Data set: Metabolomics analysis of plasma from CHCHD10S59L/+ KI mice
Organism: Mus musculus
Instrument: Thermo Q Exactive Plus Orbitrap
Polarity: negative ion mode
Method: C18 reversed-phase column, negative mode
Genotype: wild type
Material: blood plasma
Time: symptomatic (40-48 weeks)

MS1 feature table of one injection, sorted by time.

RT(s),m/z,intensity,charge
913,326.188,5.2e5,-
913,752.473,2.4e5,-
914,114.989,1.6e5,-
914,309.280,4.5e5,1
914,409.206,6.5e5,1
914,668.065,5.7e5,1
914,224.129,4.3e5,-
914,383.190,3.3e5,1
915,117.924,5.3e5,-
915,100.925,5.1e5,-
915,134.894,3.1e5,-
915,115.932,3.0e5,-
916,327.180,1.6e5,-
916,114.989,1.9e5,-
916,159.946,1.9e5,-
917,860.567,6.8e5,1
917,580.340,4.4e5,1
917,724.455,6.2e5,1
918,498.290,5.2e5,-
918,237.117,3.6e5,-
919,409.312,2.3e5,1
920,131.034,7.7e5,1
920,559.365,2.3e5,1
922,479.302,1.9e5,1
922,842.556,1.7e5,-
922,114.989,1.7e5,-
925,465.305,3.1e5,-
925,355.286,4.6e5,1
925,515.374,2.0e5,1
926,830.593,2.5e5,-
926,814.525,1.9e5,-
926,114.989,1.9e5,-
927,341.270,7.6e5,1
930,383.354,2.5e5,1
930,846.551,1.7e5,-
930,114.989,1.6e5,-
930,90.932,4.1e5,-
931,114.989,1.7e5,-
931,100.932,4.3e5,-
932,603.374,2.7e5,-
933,293.213,2.6e5,-
934,114.989,1.7e5,-
934,840.541,1.8e5,-
937,802.562,2.5e5,-
937,397.333,2.0e5,1
938,114.989,1.6e5,-
938,844.572,5.0e5,1
939,114.989,1.8e5,-
939,417.341,4.7e5,-
940,114.989,2.0e5,-
941,362.238,1.8e5,1
941,667.480,3.9e5,1
941,100.932,3.6e5,-
942,537.386,2.2e5,-
942,90.932,4.3e5,-
942,114.989,1.6e5,-
944,821.575,1.9e5,1
944,90.932,4.2e5,-
944,689.501,3.9e5,1
945,643.495,1.7e5,1
946,114.989,1.6e5,-
947,693.496,2.7e5,1
948,498.290,6.7e5,1
948,114.989,1.6e5,-
948,515.375,1.8e5,1
949,621.438,4.7e5,1
949,115.932,2.8e5,-
949,112.996,2.0e5,-
949,114.989,1.7e5,-
949,101.023,1.6e5,-
950,405.193,2.3e5,-
952,843.560,3.4e5,-
953,90.932,4.6e5,-
954,114.933,4.1e5,-
954,842.556,5.8e5,-
954,114.989,1.7e5,-
957,114.989,1.8e5,-
958,269.213,4.5e5,-
958,146.923,2.0e5,-
960,187.097,4.6e5,1
963,295.228,1.6e5,-
966,819.560,6.0e5,-
966,100.932,1.8e5,-
966,757.564,1.7e5,1
967,536.389,9.0e5,-
967,745.552,7.5e5,1
968,92.928,2.6e5,-
969,90.932,4.8e5,-
970,232.931,2.5e5,-
971,173.925,6.0e5,-
971,115.907,2.6e5,-
972,112.972,1.6e5,-
973,733.551,1.6e5,-
973,845.576,7.2e5,-
973,187.941,9.5e5,-
973,115.932,2.5e5,-
973,114.989,1.9e5,-
973,112.997,1.6e5,-
977,217.952,8.3e5,-
977,90.932,4.9e5,-
977,101.923,1.6e5,-
978,117.924,4.5e5,-
978,391.226,2.9e5,-
978,115.907,2.4e5,-
979,146.923,1.8e5,-
980,117.924,4.3e5,-
981,820.572,2.2e5,1
983,601.412,2.2e5,1
983,173.962,3.2e5,-
984,556.308,1.7e5,1
984,747.567,4.4e5,1
985,376.928,4.5e5,1
986,669.459,1.8e5,-
987,668.459,2.3e5,-
987,100.925,1.1e6,-
987,582.511,1.1e6,1
987,97.930,3.8e5,-
987,101.923,2.9e5,-
987,281.143,2.9e5,-
987,500.297,2.2e5,1
987,355.159,2.0e5,-
987,601.412,1.7e5,-
988,337.206,1.1e6,1
988,535.386,7.9e5,1
988,256.156,7.9e5,1
988,224.129,7.6e5,-
988,114.933,6.5e5,-
988,100.932,5.6e5,-
988,133.922,4.7e5,-
988,265.148,4.3e5,1
988,293.180,3.9e5,-
988,738.533,2.9e5,1
988,353.201,2.8e5,-
988,309.174,2.6e5,-
988,667.459,2.3e5,-
988,483.279,2.1e5,-
988,679.516,2.1e5,1
988,528.276,2.0e5,-
988,469.284,2.0e5,-
988,449.220,1.8e5,-
988,679.458,1.7e5,1
988,307.195,1.6e5,-
988,221.947,7.6e5,-
988,179.055,6.5e5,-
988,145.923,5.2e5,1
988,110.975,4.8e5,-
988,84.989,3.6e5,-
988,61.987,2.9e5,-
988,157.011,2.7e5,-
988,142.928,2.5e5,-
988,114.989,2.3e5,-
988,129.975,1.7e5,-
988,697.469,3.8e5,1
988,532.275,3.2e5,-
988,383.190,3.0e5,-
988,171.946,1.9e5,-
988,210.113,1.8e5,-
